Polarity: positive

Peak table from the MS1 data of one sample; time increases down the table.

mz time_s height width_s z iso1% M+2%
668.630 956 2.9e1 4 - - -
783.558 956 2.2e1 3 - - -
861.475 956 2.2e1 4 1 50 -
611.457 956 2.2e1 5 - - -
612.471 956 2.1e1 5 - - -
740.724 956 1.8e1 3 - - -
184.987 957 6.4e1 6 - - -
666.679 957 4.7e1 3 - - -
730.722 957 3.0e1 5 - - -
643.582 957 2.7e1 6 - - -
583.597 957 2.7e1 5 - - -
496.497 957 2.7e1 4 - - -
732.731 957 2.6e1 6 - - -
773.512 957 2.2e1 8 - - -
554.565 957 7.7e1 12 - - -
636.634 957 6.2e1 4 - - -
610.624 957 5.9e1 21 - - -
650.651 957 5.8e1 11 1 61 -
646.628 957 5.6e1 34 - - -
662.652 957 5.2e1 11 - - -
510.502 957 3.8e1 21 - - -
595.599 957 3.8e1 6 - - -
688.662 957 3.6e1 6 - - -
661.635 957 3.6e1 5 - - -
537.510 957 3.3e1 13 - - -
529.251 957 2.9e1 3 - - -
698.649 957 2.7e1 11 - - -
708.735 957 2.5e1 8 - - -
687.665 957 2.4e1 12 - - -
523.512 957 2.2e1 4 - - -
495.468 957 1.8e1 5 - - -
538.533 958 6.6e1 30 - - -
616.579 958 6.3e1 14 - - -
540.550 958 6.1e1 10 - - -
674.660 958 5.0e1 16 - - -
603.552 958 4.3e1 10 - - -
628.585 958 3.8e1 4 - - -
672.628 958 3.7e1 5 - - -
609.616 958 3.6e1 6 - - -
656.603 958 3.0e1 3 - - -
498.502 958 3.0e1 11 - - -
528.536 958 2.5e1 6 - - -
484.479 958 2.3e1 9 - - -
550.537 958 6.8e1 8 - - -
607.604 958 3.6e1 6 - - -
677.674 958 3.2e1 4 - - -
527.535 958 2.5e1 26 - - -
618.594 959 6.9e1 23 - - -
633.419 959 5.1e1 4 1 44 -
637.647 959 4.1e1 17 - - -
649.409 959 4.1e1 4 1 56 -
704.688 959 3.8e1 5 - - -
215.125 959 2.1e1 8 - - -
250.179 959 8.0e1 3 - - -
596.607 959 5.8e1 16 - - -
534.500 959 4.7e1 29 - - -
141.985 959 4.3e1 13 - - -
635.620 959 4.2e1 6 - - -
146.984 959 4.1e1 5 - - -
616.406 959 4.0e1 4 - - -
626.570 959 3.3e1 3 - - -
611.631 959 3.2e1 6 - - -
284.181 959 3.1e1 3 - - -
317.209 959 2.6e1 4 - - -
621.433 959 2.4e1 11 - - -
182.959 959 2.4e1 9 - - -
631.407 959 1.8e1 2 - - -
144.984 960 5.8e1 41 - - -
435.283 960 2.9e1 4 - - -
243.889 960 2.7e1 5 - - -
406.323 960 2.6e1 3 - - -
664.662 960 5.8e1 3 - - -
294.285 960 5.6e1 4 - - -
526.530 960 4.2e1 20 - - -
666.394 960 3.5e1 2 - - -
714.693 960 3.4e1 5 - - -
508.483 960 3.3e1 9 - - -
706.704 960 2.9e1 6 - - -
541.553 960 2.5e1 5 - - -
612.644 960 2.5e1 10 - - -
529.229 960 2.2e1 4 - - -
142.993 960 1.9e1 12 - - -
129.990 960 1.9e1 7 - - -
407.276 961 5.6e1 4 - - -
397.291 961 5.1e1 11 - - -
567.563 961 4.1e1 7 - - -
614.571 961 4.0e1 13 - - -
591.567 961 3.6e1 5 - - -
542.564 961 3.3e1 11 - - -
643.588 961 3.2e1 8 - - -
629.588 961 3.0e1 3 - - -
378.295 961 2.3e1 5 - - -
558.503 961 2.2e1 3 - - -
655.581 961 2.1e1 5 - - -
521.490 961 2.1e1 4 - - -
331.264 961 1.9e1 2 - - -
726.681 961 1.8e1 6 - - -
332.292 961 7.9e1 4 - - -
310.734 961 5.0e1 3 - - -
275.276 961 4.7e1 5 - - -
641.590 961 4.3e1 6 - - -
311.030 961 3.4e1 5 - - -
631.585 961 3.1e1 6 - - -
839.512 961 2.7e1 9 - - -
333.300 961 2.3e1 4 - - -
728.681 961 2.3e1 4 - - -
713.672 961 1.9e1 6 - - -
901.545 962 3.8e1 4 - - -
656.614 962 3.5e1 6 - - -
677.687 962 3.0e1 4 - - -
506.458 962 2.3e1 5 - - -
536.512 962 4.9e1 5 - - -
540.545 962 4.8e1 11 - - -
644.604 962 4.7e1 10 1 63 -
579.564 962 4.4e1 9 - - -
937.592 962 3.6e1 7 - - -
471.250 962 2.3e1 4 - - -
718.717 962 2.1e1 5 - - -
664.674 963 5.2e1 7 - - -
562.532 963 5.2e1 9 - - -
927.237 963 2.7e1 4 - - -
756.564 963 2.6e1 8 - - -
687.640 963 2.5e1 9 - - -
646.615 964 5.4e1 6 - - -
574.526 964 4.3e1 13 - - -
553.554 964 3.8e1 11 - - -
702.676 964 3.4e1 11 - - -
615.567 964 3.3e1 10 - - -
532.492 964 2.9e1 6 - - -
514.527 964 2.1e1 12 - - -
740.683 964 2.0e1 6 - - -
690.680 964 5.0e1 14 - - -
522.502 964 4.7e1 38 - - -
243.887 964 2.8e1 9 - - -
613.539 964 2.0e1 4 - - -
602.566 965 5.2e1 9 - - -
676.680 965 5.0e1 4 - - -
633.618 965 3.8e1 8 - - -
512.523 965 3.5e1 6 - - -
539.541 965 3.0e1 5 - - -
569.582 965 2.9e1 14 - - -
525.514 965 2.7e1 12 - - -
791.522 965 2.0e1 5 - - -
186.982 965 1.9e1 4 - - -
576.545 965 7.1e1 6 - - -
608.602 965 7.0e1 4 - - -
607.593 965 4.5e1 10 - - -
811.499 965 4.3e1 5 1 73 -
704.696 965 3.6e1 10 - - -
647.623 965 3.6e1 8 - - -
631.598 965 3.1e1 3 - - -
273.171 965 2.9e1 7 - - -
496.478 965 2.8e1 7 - - -
701.662 965 2.4e1 2 - - -
145.958 965 2.0e1 6 - - -
547.502 965 1.9e1 8 - - -
636.642 966 7.2e1 27 - - -
624.634 966 5.8e1 18 - - -
637.636 966 4.0e1 6 - - -
560.518 966 3.8e1 14 - - -
804.545 966 2.3e1 7 - - -
567.572 966 4.8e1 7 - - -
633.607 966 4.4e1 4 - - -
565.559 966 4.1e1 6 - - -
526.522 966 3.4e1 6 - - -
639.657 966 3.0e1 9 - - -
494.469 966 2.6e1 7 - - -
572.522 966 2.6e1 8 - - -
533.488 966 2.2e1 4 - - -
144.984 967 6.4e1 9 - - -
670.637 967 4.2e1 5 - - -
706.706 967 4.0e1 6 - - -
143.963 967 3.6e1 9 - - -
546.496 967 3.5e1 7 - - -
626.656 967 2.7e1 4 - - -
669.608 967 1.9e1 3 - - -
596.609 967 7.1e1 4 - - -
568.579 967 6.5e1 19 - - -
576.548 967 6.3e1 41 - - -
678.688 967 5.3e1 21 - - -
642.592 967 4.2e1 16 - - -
609.617 967 3.9e1 4 - - -
520.484 967 3.2e1 9 - - -
549.522 967 2.7e1 13 - - -
618.432 967 2.4e1 5 - - -
182.190 967 2.3e1 14 - - -
629.580 967 2.2e1 2 - - -
590.565 968 7.0e1 29 - - -
565.552 968 5.1e1 16 - - -
712.671 968 3.2e1 10 - - -
649.643 968 3.2e1 4 - - -
498.493 968 2.5e1 4 - - -
659.631 968 4.3e1 5 - - -
441.312 968 4.1e1 5 - - -
549.515 968 3.4e1 4 - - -
616.409 968 2.8e1 4 - - -
539.527 968 2.6e1 8 - - -
689.670 968 2.4e1 4 - - -
720.730 968 2.3e1 6 - - -
158.963 968 1.9e1 4 - - -
